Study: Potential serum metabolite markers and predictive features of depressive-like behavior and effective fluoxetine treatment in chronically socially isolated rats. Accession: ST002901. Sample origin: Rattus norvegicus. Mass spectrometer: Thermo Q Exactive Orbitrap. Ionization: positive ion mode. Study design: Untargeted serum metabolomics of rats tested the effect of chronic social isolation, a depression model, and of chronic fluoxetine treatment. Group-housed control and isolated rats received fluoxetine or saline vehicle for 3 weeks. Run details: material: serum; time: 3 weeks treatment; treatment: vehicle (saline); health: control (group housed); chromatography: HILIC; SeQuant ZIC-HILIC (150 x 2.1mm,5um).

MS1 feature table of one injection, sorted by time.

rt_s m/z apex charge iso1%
605 182.081 1.7e8 1 10
605 235.165 1.4e8 1 11
605 119.089 1.1e8 1 2
605 136.075 6.0e7 1 8
605 165.054 3.3e7 1 9
605 123.044 3.0e7 1 8
605 192.108 2.5e7 - -
605 130.086 2.2e7 1 7
605 119.049 1.3e7 1 9
605 147.044 1.1e7 1 10
605 145.099 8.6e6 - -
605 116.069 6.0e6 - -
605 174.084 4.4e6 - -
605 130.067 3.7e6 - -
605 127.075 2.2e6 - -
605 121.064 2.1e6 - -
605 91.054 1.8e6 - -
608 138.055 9.3e7 1 8
608 198.097 1.6e7 - -
608 118.081 1.1e7 1 4
608 118.089 8.6e6 1 8
608 140.068 3.2e6 - -
608 255.133 2.4e6 - -
608 118.100 1.8e6 - -
611 70.065 1.2e7 - -
611 162.112 3.0e6 - -
614 116.070 7.2e8 1 0
614 117.074 4.0e7 1 8
614 122.084 3.9e7 - -
614 177.134 5.5e6 - -
614 75.075 2.2e6 - -
614 71.068 2.2e6 - -
617 104.070 1.6e7 1 16
617 81.045 7.6e6 - -
617 116.075 4.3e6 - -
617 231.133 3.0e6 - -
621 60.056 3.4e6 1 2
624 83.060 7.7e7 - -
624 132.076 3.1e6 - -
634 81.045 7.6e6 - -
634 141.113 2.2e6 1 6
637 62.060 4.8e6 - -
637 127.050 4.0e6 - -
641 79.989 6.0e6 - -
641 84.911 5.3e6 - -
641 74.096 1.9e6 1 5
641 156.042 1.8e6 - -
644 162.112 1.1e9 1 8
644 83.060 8.4e7 1 3
644 323.216 3.3e6 - -
647 200.068 5.1e7 1 8
647 122.924 5.0e7 - -
647 290.846 2.7e7 - -
647 206.885 2.0e7 - -
647 124.922 7.3e6 - -
647 292.844 7.2e6 - -
647 458.769 6.4e6 - -
647 162.106 5.9e6 - -
647 542.730 4.8e6 - -
647 162.118 4.8e6 - -
647 374.807 4.7e6 - -
647 208.883 4.3e6 - -
647 81.988 4.0e6 - -
647 163.109 3.8e6 1 6
647 460.767 2.7e6 - -
654 117.066 3.4e6 - -
660 157.097 4.2e7 1 8
660 189.123 2.2e6 - -
660 104.107 2.0e6 - -
664 229.154 2.5e7 1 12
664 265.111 1.7e7 1 12
664 238.099 1.3e7 1 14
664 122.071 6.4e6 1 6
664 143.081 3.9e6 - -
664 144.048 3.0e6 1 7
664 95.060 3.0e6 - -
664 100.075 2.7e6 - -
664 74.096 1.9e6 - -
667 90.055 7.6e6 1 3
667 141.066 3.0e6 - -
670 126.022 1.9e8 1 2
670 83.060 8.6e7 1 5
670 188.103 1.9e7 1 7
670 118.086 1.1e7 1 6
670 167.048 7.5e6 - -
670 143.048 7.4e6 - -
670 148.004 2.4e6 - -
670 147.076 2.3e6 - -
670 212.102 2.0e6 - -
670 147.022 1.7e6 - -
673 132.065 2.3e7 - -
673 219.133 1.6e7 - -
673 217.129 6.4e6 - -
673 241.154 2.9e6 1 13
673 224.083 2.5e6 1 11
673 215.069 2.4e6 - -
677 90.055 2.3e8 1 3
677 120.065 9.4e7 1 5
677 102.055 8.5e6 - -
677 74.060 8.3e6 - -
